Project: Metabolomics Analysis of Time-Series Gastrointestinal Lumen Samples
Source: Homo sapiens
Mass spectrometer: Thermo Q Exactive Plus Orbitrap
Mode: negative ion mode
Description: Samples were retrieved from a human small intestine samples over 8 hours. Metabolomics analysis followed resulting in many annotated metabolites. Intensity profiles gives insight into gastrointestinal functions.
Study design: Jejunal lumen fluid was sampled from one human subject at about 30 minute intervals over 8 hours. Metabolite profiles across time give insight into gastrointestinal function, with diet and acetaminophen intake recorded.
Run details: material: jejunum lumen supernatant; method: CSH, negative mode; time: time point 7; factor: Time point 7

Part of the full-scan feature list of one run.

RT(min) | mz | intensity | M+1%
8.33 | 619.4599 | 2.4e5 | -
8.33 | 439.2823 | 1.8e5 | -
8.33 | 370.2427 | 1.3e5 | -
8.34 | 135.0343 | 2.6e5 | -
8.34 | 217.0379 | 6.6e4 | -
8.35 | 684.6050 | 3.1e5 | -
8.35 | 708.6492 | 1.6e5 | -
8.37 | 210.0584 | 2.4e5 | -
8.37 | 233.9230 | 1.6e5 | -
8.37 | 398.9856 | 1.2e5 | -
8.38 | 213.1352 | 1.8e5 | -
8.38 | 470.2665 | 1.0e5 | -
8.38 | 215.0670 | 7.6e4 | -
8.39 | 686.6026 | 9.3e4 | -
8.40 | 494.9190 | 1.1e5 | -
8.41 | 212.0959 | 2.1e5 | -
8.41 | 137.0259 | 1.9e5 | -
8.42 | 262.9754 | 1.3e5 | -
8.43 | 239.0948 | 1.1e5 | -
8.44 | 359.1521 | 6.7e4 | -
8.44 | 873.6806 | 5.0e5 | 64
8.44 | 849.6365 | 5.0e5 | 58
8.44 | 859.6650 | 1.6e5 | -
8.45 | 212.9265 | 2.2e5 | -
8.45 | 311.1676 | 2.1e5 | -
8.46 | 448.9952 | 1.1e5 | -
8.46 | 394.2868 | 1.1e5 | -
8.48 | 875.6511 | 3.3e5 | 52
8.48 | 899.6962 | 3.0e5 | -
8.48 | 135.0341 | 2.4e5 | -
8.48 | 885.6822 | 1.2e5 | -
8.48 | 138.0181 | 7.0e4 | -
8.50 | 213.1329 | 1.6e5 | -
8.50 | 137.0259 | 1.6e5 | -
8.50 | 220.9947 | 1.3e5 | -
8.50 | 126.0908 | 1.2e5 | -
8.50 | 900.6993 | 2.0e5 | -
8.50 | 877.6538 | 1.5e5 | -
8.50 | 404.9505 | 1.1e5 | -
8.50 | 777.5899 | 1.0e5 | -
8.51 | 508.9350 | 1.0e5 | -
8.52 | 186.1124 | 1.5e5 | -
8.52 | 135.0342 | 2.3e5 | -
8.53 | 157.0855 | 1.0e5 | -
8.54 | 507.3750 | 1.6e5 | -
8.54 | 439.2821 | 1.4e5 | -
8.54 | 434.3370 | 1.4e5 | -
8.54 | 300.9110 | 1.3e5 | -
8.54 | 409.2434 | 1.0e5 | -
8.55 | 414.8859 | 6.6e4 | -
8.55 | 159.9774 | 9.2e4 | -
8.56 | 181.0079 | 1.5e5 | -
8.56 | 242.9842 | 1.2e5 | -
8.57 | 211.2256 | 2.4e5 | -
8.57 | 137.0260 | 1.9e5 | -
8.57 | 211.2234 | 1.6e5 | -
8.59 | 139.0054 | 4.4e5 | -
8.60 | 212.0405 | 1.4e5 | -
8.61 | 212.0516 | 2.9e5 | -
8.61 | 212.0996 | 2.2e5 | -
8.61 | 322.8930 | 1.2e5 | -
8.61 | 135.0343 | 2.3e5 | -
8.61 | 374.8935 | 6.9e4 | -
8.62 | 156.9796 | 1.7e5 | -
8.62 | 213.0187 | 1.5e5 | -
8.62 | 418.9118 | 1.3e5 | -
8.62 | 292.9452 | 1.1e5 | -
8.63 | 325.1832 | 1.8e5 | -
8.63 | 316.9833 | 1.7e5 | -
8.63 | 176.9480 | 1.4e5 | -
8.63 | 297.9965 | 1.3e5 | -
8.63 | 173.1168 | 1.0e5 | -
8.64 | 211.2266 | 2.5e5 | -
8.65 | 373.0457 | 1.0e5 | -
8.67 | 137.0260 | 2.3e5 | -
8.67 | 213.1358 | 1.5e5 | -
8.67 | 508.9347 | 1.2e5 | -
8.67 | 620.4625 | 1.2e5 | -
8.68 | 212.0959 | 2.4e5 | -
8.68 | 141.0468 | 2.0e5 | -
8.68 | 213.0145 | 1.3e5 | -
8.68 | 248.9962 | 1.2e5 | -
8.68 | 212.0353 | 6.9e4 | -
8.69 | 136.9896 | 1.4e5 | -
8.70 | 215.0811 | 8.1e4 | -
8.70 | 262.9263 | 1.1e5 | -
8.71 | 212.0518 | 2.4e5 | -
8.71 | 619.4600 | 2.4e5 | -
8.71 | 394.2617 | 1.2e5 | -
8.71 | 413.0020 | 1.2e5 | -
8.71 | 483.3266 | 1.1e5 | -
8.71 | 284.2667 | 1.6e5 | -
8.71 | 404.8962 | 1.3e5 | -
8.72 | 220.0191 | 1.2e5 | -
8.73 | 128.0031 | 1.3e5 | -
8.73 | 239.0947 | 1.2e5 | -
8.74 | 374.0131 | 1.2e5 | -
8.75 | 300.1250 | 1.2e5 | -
8.76 | 211.2258 | 2.7e5 | -
8.76 | 218.9625 | 6.9e4 | -
